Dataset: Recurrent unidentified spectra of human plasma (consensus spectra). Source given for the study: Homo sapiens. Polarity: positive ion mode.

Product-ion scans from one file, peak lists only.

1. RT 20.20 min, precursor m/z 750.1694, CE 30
- top, 70-100%: 86.0954
- high, 30-70%: 70.0641, 169.1327, 197.1277, 199.1797
- mid, 10-30%: 129.1013, 147.0755, 227.1746
- low, 0-10%: 72.0798, 84.0798, 87.0988, 120.0798, 136.0748, 200.1833, 243.1332, 248.1234, 310.2119, 439.2546

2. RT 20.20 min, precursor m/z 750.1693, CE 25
- top, 70-100%: 86.0954, 199.1796
- high, 30-70%: 169.1326, 197.1276, 227.1746, 693.8777, 694.1281
- mid, 10-30%: 70.0641, 129.1012, 200.1831, 693.6271, 694.3791
- low, 0-10%: 72.0797, 87.0987, 120.0797, 147.0754, 228.1782, 248.1233, 310.2118, 439.2545, 694.6290

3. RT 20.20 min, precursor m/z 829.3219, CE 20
- top, 70-100%: 171.1127, 199.1077
- high, 30-70%: 70.0652, 74.0601, 86.0965, 129.1023, 187.1077, 213.0871, 314.1346, 413.2029, 816.9409, 817.0670, 817.1910, 827.4457, 829.3208
- mid, 10-30%: 72.0808, 84.0444, 84.0807, 120.0808, 215.1027, 385.2081, 816.8152, 817.3154, 817.4408, 827.3198, 827.5706, 827.6964, 827.8206

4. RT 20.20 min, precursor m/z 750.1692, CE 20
- top, 70-100%: 199.1795, 693.8775, 694.1280
- high, 30-70%: 86.0952, 227.1745, 693.6272, 694.3785
- mid, 10-30%: 694.6292
- low, 0-10%: 169.1325, 197.1274, 200.1831, 228.1780, 694.8797

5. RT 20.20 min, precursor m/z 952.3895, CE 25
- top, 70-100%: 86.0940, 120.0789
- high, 30-70%: 70.0627, 72.0783, 84.0424, 102.0530, 129.1003, 132.1000, 169.1317, 197.1267, 243.1323
- mid, 10-30%: 84.0784, 101.0686, 136.0738, 185.1631, 207.1111, 213.1581, 233.1632, 235.1061, 244.0912, 258.1069, 261.1428, 261.1582, 266.1484, 267.1479, 284.1590, 328.1853, 382.1748

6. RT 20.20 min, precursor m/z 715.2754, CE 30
- top, 70-100%: 187.1075
- high, 30-70%: 86.0963, 120.0806, 129.1020
- mid, 10-30%: 60.0442, 72.0806, 84.0443, 84.0806, 102.0548, 142.0860, 147.0762, 215.1024, 228.0977
- low, 0-10%: 74.0599, 88.0391, 101.0708, 127.0864, 129.0656, 131.0812, 157.0605, 157.1333, 169.0970, 175.0711, 188.1111, 240.1342, 242.1864, 244.1288

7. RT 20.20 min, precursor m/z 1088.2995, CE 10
- top, 70-100%: 132.0991
- high, 30-70%: 243.1313, 261.1420, 392.7296
- mid, 10-30%: 86.0931, 366.1371, 389.2007, 393.2309, 504.2280, 575.2654
- low, 0-10%: 129.0994, 133.1019, 204.0840, 262.1454, 390.2038, 393.7325, 490.7901, 491.2926, 505.2312, 534.3062, 703.3240, 1069.9989, 1070.1420, 1070.2858

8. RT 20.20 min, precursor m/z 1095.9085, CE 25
- top, 70-100%: 72.0806, 161.0918, 217.0817
- high, 30-70%: 189.0868
- mid, 10-30%: 86.0962, 90.0547, 129.1020, 159.0915, 171.0762, 201.0869, 288.1189, 316.1137
- low, 0-10%: 55.0540, 60.0442, 70.0649, 84.0442, 102.0548, 120.0806, 126.0547, 130.0649, 154.0496, 162.0952, 171.1126, 173.0919, 201.1232, 218.0854, 417.1616, 419.7244

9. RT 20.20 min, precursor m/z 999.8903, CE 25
- top, 70-100%: 86.0969, 199.1809
- high, 30-70%: 70.0657, 169.1340, 197.1289, 227.1759, 248.1245
- mid, 10-30%: 120.0812, 129.1027, 147.0768, 200.1845, 310.2129, 324.2286, 423.2969, 439.2554, 924.5000, 924.8350, 925.1687, 925.5026
- low, 0-10%: 72.0813, 84.0813, 130.0503, 136.0761, 184.0737, 228.1796, 243.1344, 362.1674, 603.3458

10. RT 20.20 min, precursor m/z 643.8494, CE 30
- top, 70-100%: 187.1077
- high, 30-70%: 86.0965, 120.0808, 129.1022
- mid, 10-30%: 60.0444, 72.0808, 74.0601, 84.0444, 84.0808, 102.0550, 127.0866, 142.0863, 147.0764, 228.0980
- low, 0-10%: 88.0393, 101.0709, 129.0659, 131.0814, 157.0607, 157.1335, 169.0972, 175.0713, 187.1440, 188.1113, 215.1027, 240.1344

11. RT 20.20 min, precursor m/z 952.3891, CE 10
- top, 70-100%: 132.1000
- high, 30-70%: 261.1427, 392.7302
- mid, 10-30%: 86.0944, 243.1322, 389.2018, 393.2317, 504.2288, 575.2658, 936.2495, 936.3746, 936.4995, 936.6241, 936.7492, 936.8749, 950.3830, 950.5083, 950.6338, 950.7594, 950.8837
- low, 0-10%: 133.1033, 357.2112, 393.7330, 441.2566, 490.7912, 534.3071, 784.4550, 950.2563

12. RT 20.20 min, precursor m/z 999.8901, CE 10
- top, 70-100%: 999.8891
- low, 0-10%: 199.1795, 288.1546, 416.2130, 924.5022

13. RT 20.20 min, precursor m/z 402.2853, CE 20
- top, 70-100%: 402.2847
- low, 0-10%: 60.0802, 72.0803, 84.0802, 85.0279, 137.1320, 163.1475, 171.1372, 181.1580, 184.0731, 199.1687, 223.1693, 241.1791, 325.2008, 343.2112, 361.2004

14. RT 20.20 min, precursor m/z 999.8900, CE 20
- top, 70-100%: 199.1810, 924.8342, 925.1685
- high, 30-70%: 86.0970, 227.1759, 248.1245, 924.5003, 925.5027, 999.8893
- mid, 10-30%: 70.0657, 120.0813, 147.0769, 169.1340, 197.1289, 288.1559, 310.2129, 324.2286, 362.1674, 423.2969, 439.2555, 536.3810, 925.8370
- low, 0-10%: 129.1027, 184.0738, 200.1845, 228.1794, 562.8010, 603.3463

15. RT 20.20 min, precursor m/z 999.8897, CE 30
- top, 70-100%: 86.0970
- high, 30-70%: 70.0658, 169.1342, 197.1291, 199.1811
- mid, 10-30%: 84.0814, 120.0814, 129.1029, 147.0770, 227.1761, 248.1248, 310.2131
- low, 0-10%: 72.0814, 84.0450, 87.1004, 130.0505, 136.0763, 170.1376, 198.1327, 200.1847, 230.1505, 235.1084, 243.1346, 324.2288, 423.2971, 439.2558, 603.3466

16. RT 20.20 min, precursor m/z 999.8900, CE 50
- top, 70-100%: 70.0606, 84.0763, 86.0919, 129.0980
- high, 30-70%: 120.0765, 169.1296
- mid, 10-30%: 72.0762, 84.0399, 136.0715, 197.1247, 207.1091, 243.1305
- low, 0-10%: 74.0555, 87.0953, 102.0505, 130.0456, 130.1013, 147.0723, 170.1330, 185.1246, 199.1768, 215.1353, 230.1464, 235.1042, 310.2094

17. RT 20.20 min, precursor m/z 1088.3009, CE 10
- top, 70-100%: 132.1018, 243.1337
- high, 30-70%: 86.0963, 261.1443, 392.7316
- mid, 10-30%: 204.0866, 389.2030, 393.2332, 504.2300
- low, 0-10%: 72.0807, 102.0549, 129.1021, 133.1051, 244.1375, 262.1481, 366.1396, 371.1921, 373.1351, 441.2584, 575.2672

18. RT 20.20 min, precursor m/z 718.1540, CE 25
- top, 70-100%: 86.0968, 199.1807
- high, 30-70%: 169.1338, 227.1757, 661.8632
- mid, 10-30%: 70.0655, 129.1025, 197.1287, 200.1843, 661.6121, 662.1134, 662.3641
- low, 0-10%: 72.0812, 87.1001, 120.0811, 228.1792, 234.1085, 310.2126, 439.2554, 662.6148

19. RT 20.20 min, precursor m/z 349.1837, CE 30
- top, 70-100%: 349.1833
- low, 0-10%: 69.0697, 85.0281, 86.0962, 105.0696, 128.0618, 133.1042, 156.1019, 162.0217, 168.0653, 171.1196, 181.0170, 199.0276, 200.1466, 217.1334, 244.9793, 246.0222, 262.9897, 281.0007, 286.1473, 303.1737

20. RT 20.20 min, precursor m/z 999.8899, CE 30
- top, 70-100%: 86.0918
- high, 30-70%: 70.0605, 169.1293, 197.1245, 199.1764
- mid, 10-30%: 84.0761, 120.0764, 129.0978, 147.0721, 227.1716, 248.1203, 310.2090, 439.2523
- low, 0-10%: 72.0761, 84.0398, 87.0952, 130.0455, 136.0713, 170.1328, 198.1280, 200.1800, 230.1460, 235.1039, 243.1302, 324.2247, 423.2938, 603.3442

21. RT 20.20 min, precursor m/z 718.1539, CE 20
- top, 70-100%: 199.1807, 661.8627, 662.1133
- high, 30-70%: 86.0967, 227.1755, 661.6123, 662.3638
- mid, 10-30%: 200.1843, 662.6146
- low, 0-10%: 70.0654, 169.1338, 197.1286, 228.1791, 662.8652

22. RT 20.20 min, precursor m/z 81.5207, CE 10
- top, 70-100%: 56.9648
- mid, 10-30%: 54.0338
- low, 0-10%: 79.0179, 79.0543

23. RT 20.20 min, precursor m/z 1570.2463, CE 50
- top, 70-100%: 84.0820, 129.1033
- high, 30-70%: 70.0663, 84.0455, 86.0975, 120.0820, 121.0296, 126.0560, 138.0560, 144.0666, 189.0881, 217.0831, 231.1252
- mid, 10-30%: 56.0507, 60.0455, 72.0820, 96.0455, 98.0612, 102.0561, 110.0725, 136.0768, 159.0928, 173.0933, 173.1296, 199.1089, 201.0882, 209.1046, 227.1039

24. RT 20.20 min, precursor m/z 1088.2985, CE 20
- top, 70-100%: 86.0914, 132.0970, 243.1295
- high, 30-70%: 102.0499, 129.0973, 261.1403
- mid, 10-30%: 70.0600, 72.0756, 84.0393, 101.0659, 120.0759, 169.1287, 197.1239, 204.0822, 244.1333, 258.1041, 371.1888, 373.1318, 389.1994, 392.7282, 398.2724, 441.2547, 441.7562, 444.1685, 490.7895, 598.8346, 784.4540
- low, 0-10%: 284.1563

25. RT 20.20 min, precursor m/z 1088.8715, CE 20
- top, 70-100%: 86.0967, 132.1021, 243.1341
- high, 30-70%: 70.0654, 72.0811, 102.0552, 120.0810, 129.1025, 261.1449
- mid, 10-30%: 84.0447, 101.0712, 169.1338, 197.1286, 204.0870, 217.0820, 244.0930, 244.1377, 258.1086, 284.1607, 371.1927, 373.1355, 389.2034, 392.7320, 398.2763, 441.2584, 441.7597, 713.4191, 784.4559

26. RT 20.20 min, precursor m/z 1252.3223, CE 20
- top, 70-100%: 161.0924, 217.0822
- high, 30-70%: 72.0813, 189.0874
- mid, 10-30%: 288.1192
- low, 0-10%: 90.0554, 126.0555, 162.0957, 171.0768, 171.1132, 201.0874, 218.0860, 260.1606, 316.1140, 417.1620, 419.7251, 549.3017

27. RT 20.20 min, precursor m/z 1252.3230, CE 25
- top, 70-100%: 217.0821
- high, 30-70%: 72.0811, 161.0923, 189.0872, 288.1192
- mid, 10-30%: 126.0552, 129.1025, 171.0767, 171.1130, 201.0872, 316.1141
- low, 0-10%: 55.0545, 60.0447, 84.0812, 86.0968, 90.0552, 102.0553, 120.0810, 143.1181, 154.0500, 159.0919, 173.0924, 199.0714, 201.1236, 218.0856, 270.1083, 289.1225, 417.1619

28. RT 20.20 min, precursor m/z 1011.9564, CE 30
- top, 70-100%: 70.0647, 129.1018
- high, 30-70%: 84.0803, 171.1123, 199.1073, 213.0866, 314.1344
- mid, 10-30%: 72.0804, 74.0596, 84.0439, 86.0960, 101.0705, 120.0803, 185.0917, 187.1073, 229.1180, 312.1551, 385.2078, 413.2029
- low, 0-10%: 130.1049, 215.1020, 221.0764, 240.1340, 242.1859, 244.1286, 296.1237, 315.1377, 462.2554

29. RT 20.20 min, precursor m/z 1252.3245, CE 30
- top, 70-100%: 217.0829
- high, 30-70%: 72.0819, 129.1032, 161.0930, 189.0879, 288.1199
- mid, 10-30%: 60.0455, 84.0454, 84.0818, 86.0975, 120.0818, 126.0559, 154.0507, 159.0926, 171.0774, 173.0929, 201.0880, 201.1243, 316.1148
- low, 0-10%: 102.0560, 171.1137, 173.1293, 207.1138, 218.0866, 254.1508, 256.0938, 270.1094, 274.1047

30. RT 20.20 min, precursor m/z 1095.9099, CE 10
- top, 70-100%: 161.0917
- mid, 10-30%: 72.0805, 217.0815
- low, 0-10%: 90.0547, 130.0648, 162.0950, 189.0867, 260.1601, 549.3012

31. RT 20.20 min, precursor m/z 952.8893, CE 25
- top, 70-100%: 86.0958, 120.0802
- high, 30-70%: 70.0645, 72.0802, 84.0437, 129.1016, 132.1012, 169.1329, 197.1279, 243.1333
- mid, 10-30%: 84.0802, 101.0703, 102.0543, 136.0752, 185.1642, 187.1072, 207.1123, 213.1592, 233.1642, 235.1071, 258.1081, 261.1593, 266.1492, 267.1495, 284.1601, 328.1861, 382.1762
- low, 0-10%: 215.1019

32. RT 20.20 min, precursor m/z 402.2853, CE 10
- top, 70-100%: 402.2848
- low, 0-10%: 84.0810, 171.1375, 362.0683

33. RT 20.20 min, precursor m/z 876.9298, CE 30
- top, 70-100%: 72.0803
- high, 30-70%: 86.0960, 189.0865, 217.0813
- mid, 10-30%: 60.0438, 70.0645, 84.0439, 84.0803, 90.0546, 101.0704, 120.0803, 126.0546, 129.1018, 159.0911, 161.0915, 171.0756, 201.1230, 316.1126
- low, 0-10%: 55.0537, 102.0543, 130.0645, 154.0493, 173.0917, 173.1278, 201.0863, 207.1123, 216.0970, 288.1188

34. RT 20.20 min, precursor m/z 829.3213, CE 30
- top, 70-100%: 70.0647, 129.1018
- high, 30-70%: 74.0596, 84.0803, 86.0960, 120.0803, 187.1073, 213.0866
- mid, 10-30%: 72.0803, 84.0440, 171.1124, 185.0917, 199.1073, 240.1339, 314.1343
- low, 0-10%: 56.0490, 60.0439, 101.0705, 102.0545, 130.1050, 215.1022, 221.0765, 226.1183, 228.0975, 229.1179, 242.1860, 244.1288, 312.1550

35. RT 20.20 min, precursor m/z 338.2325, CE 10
- top, 70-100%: 338.2324
- low, 0-10%: 337.2734

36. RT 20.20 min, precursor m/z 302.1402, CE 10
- top, 70-100%: 302.1402
- low, 0-10%: 237.9082, 284.1786

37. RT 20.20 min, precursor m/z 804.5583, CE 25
- top, 70-100%: 187.1077
- mid, 10-30%: 72.0808, 120.0808, 129.1022, 215.1026
- low, 0-10%: 84.0808, 86.0965, 147.0764, 175.0714, 188.1113, 228.0979

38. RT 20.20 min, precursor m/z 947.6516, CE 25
- top, 70-100%: 70.0645, 129.1017
- high, 30-70%: 84.0802, 171.1123, 199.1073, 213.0866, 314.1343
- mid, 10-30%: 74.0595, 84.0439, 86.0959, 120.0803, 187.1073, 229.1179, 312.1551, 385.2079, 413.2028
- low, 0-10%: 72.0802, 101.0704, 130.1050, 153.1017, 185.0916, 215.1022, 221.0764, 240.1339, 242.1860, 244.1288, 296.1238, 315.1376

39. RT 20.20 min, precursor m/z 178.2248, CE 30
- top, 70-100%: 114.9714
- high, 30-70%: 55.9342
- mid, 10-30%: 119.0854
- low, 0-10%: 56.9645, 96.9608, 105.0697, 127.9797, 132.9586, 137.9874, 145.9903

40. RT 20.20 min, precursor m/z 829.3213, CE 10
- top, 70-100%: 829.3216
- low, 0-10%: 824.5680, 827.6966, 827.8180

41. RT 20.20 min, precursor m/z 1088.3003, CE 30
- top, 70-100%: 72.0805, 86.0961, 120.0805
- high, 30-70%: 70.0648, 84.0441, 84.0805, 129.1020, 132.1016, 169.1333, 197.1283, 243.1334
- mid, 10-30%: 101.0707, 102.0547, 136.0754, 185.1646, 187.1075, 207.1127, 213.1596, 215.1020, 233.1644, 235.1072, 244.0923, 261.1593, 266.1494, 284.1600, 314.1705, 328.1863, 382.1759

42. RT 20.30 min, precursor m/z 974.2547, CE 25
- top, 70-100%: 72.0798
- high, 30-70%: 161.0911, 189.0861, 217.0810
- mid, 10-30%: 86.0953, 90.0540, 120.0798, 159.0907, 171.0755, 201.0861, 288.1183
- low, 0-10%: 55.0530, 60.0434, 70.0642, 84.0434, 101.0699, 102.0539, 126.0540, 129.1013, 130.0641, 154.0489, 171.1118, 173.0911, 201.1224, 218.0848, 316.1132, 419.7240, 420.2254

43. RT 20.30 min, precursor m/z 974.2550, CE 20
- top, 70-100%: 72.0791
- high, 30-70%: 161.0905, 189.0855, 217.0804
- mid, 10-30%: 90.0533, 288.1177, 419.7233
- low, 0-10%: 55.0525, 73.0825, 86.0948, 126.0533, 154.0483, 159.0901, 162.0938, 171.0749, 171.1113, 201.0855, 218.0842, 417.1603, 420.2246, 469.2580, 549.2998

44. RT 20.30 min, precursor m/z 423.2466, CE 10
- top, 70-100%: 423.2464

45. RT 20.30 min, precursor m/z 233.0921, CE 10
- top, 70-100%: 233.0920
- low, 0-10%: 215.0815

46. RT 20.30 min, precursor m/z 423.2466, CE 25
- top, 70-100%: 423.2466

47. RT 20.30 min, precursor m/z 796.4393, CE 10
- top, 70-100%: 796.4401
- mid, 10-30%: 792.1860, 792.4364
- low, 0-10%: 86.0964, 178.2294, 299.1712, 367.2345, 395.2288, 791.9363, 792.6862, 792.9370, 793.1855

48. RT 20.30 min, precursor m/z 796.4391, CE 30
- top, 70-100%: 86.0966
- mid, 10-30%: 70.0653, 84.0446, 129.1024, 147.0765, 169.1336, 186.0874, 197.1286, 299.1715
- low, 0-10%: 72.0809, 84.0810, 87.0999, 101.0711, 102.0551, 120.0809, 130.0500, 136.0758, 168.0769, 243.1341, 248.1242, 281.1609, 282.1451, 310.2125, 367.2336, 394.2450

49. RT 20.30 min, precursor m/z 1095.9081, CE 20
- top, 70-100%: 72.0793, 161.0906
- high, 30-70%: 189.0856, 217.0806
- mid, 10-30%: 90.0535, 288.1178
- low, 0-10%: 55.0527, 159.0903, 162.0940, 171.0750, 171.1114, 201.0857, 218.0844, 260.1591, 417.1606, 419.7236, 420.2250, 469.2580, 504.7766, 549.3006

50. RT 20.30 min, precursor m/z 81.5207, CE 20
- top, 70-100%: 56.9649
- mid, 10-30%: 54.0339
- low, 0-10%: 53.0386, 79.0180, 79.0543

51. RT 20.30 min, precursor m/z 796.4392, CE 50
- top, 70-100%: 86.0966
- high, 30-70%: 70.0653, 84.0809, 129.1023
- mid, 10-30%: 72.0809, 84.0445, 120.0809, 136.0758, 168.0768, 169.1336, 197.1285
- low, 0-10%: 87.0999, 101.0710, 102.0550, 130.0500, 141.0659, 147.0764, 158.0925, 186.0873, 207.1128, 215.1390, 230.1500, 243.1341, 281.1609, 282.1450, 299.1715
